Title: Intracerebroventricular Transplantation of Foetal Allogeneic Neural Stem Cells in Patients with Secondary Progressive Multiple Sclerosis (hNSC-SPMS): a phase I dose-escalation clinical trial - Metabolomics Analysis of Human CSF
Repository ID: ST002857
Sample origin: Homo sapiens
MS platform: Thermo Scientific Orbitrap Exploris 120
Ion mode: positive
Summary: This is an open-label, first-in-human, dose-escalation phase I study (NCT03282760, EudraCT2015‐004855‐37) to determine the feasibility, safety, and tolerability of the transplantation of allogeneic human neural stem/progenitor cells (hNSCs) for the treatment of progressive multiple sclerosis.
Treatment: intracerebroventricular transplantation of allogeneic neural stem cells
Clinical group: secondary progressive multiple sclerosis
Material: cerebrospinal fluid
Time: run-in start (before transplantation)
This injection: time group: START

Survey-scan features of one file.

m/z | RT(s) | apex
355.2844 | 61 | 5.2e4
171.1379 | 61 | 4.6e4
90.5071 | 61 | 2.3e5
283.2632 | 61 | 4.1e5
262.0134 | 61 | 8.5e4
480.1573 | 61 | 7.9e4
195.9895 | 61 | 5.7e4
119.0293 | 62 | 8.6e4
259.9978 | 62 | 5.9e4
198.9880 | 62 | 4.9e4
215.9954 | 62 | 6.4e4
87.5054 | 62 | 5.1e4
111.0204 | 63 | 7.4e5
90.5070 | 63 | 2.9e5
200.0004 | 63 | 2.0e5
113.0295 | 63 | 6.0e4
232.0267 | 63 | 5.6e4
134.1062 | 63 | 5.2e4
244.9981 | 63 | 1.9e5
239.0114 | 63 | 1.1e5
241.0270 | 63 | 7.8e4
214.9876 | 63 | 6.9e4
201.1121 | 63 | 5.8e4
448.2907 | 63 | 3.9e5
204.9794 | 63 | 1.2e5
203.9716 | 63 | 1.2e5
388.2695 | 63 | 4.8e4
345.9308 | 63 | 4.6e4
87.5050 | 63 | 5.2e4
175.0478 | 63 | 4.8e4
140.0683 | 64 | 1.0e5
198.9878 | 64 | 5.0e4
267.2319 | 64 | 4.7e4
119.0294 | 64 | 9.0e4
119.5174 | 64 | 5.0e4
257.1133 | 64 | 4.6e4
218.1387 | 64 | 1.2e5
153.0659 | 64 | 1.6e5
308.8579 | 64 | 5.1e4
113.5280 | 64 | 4.6e4
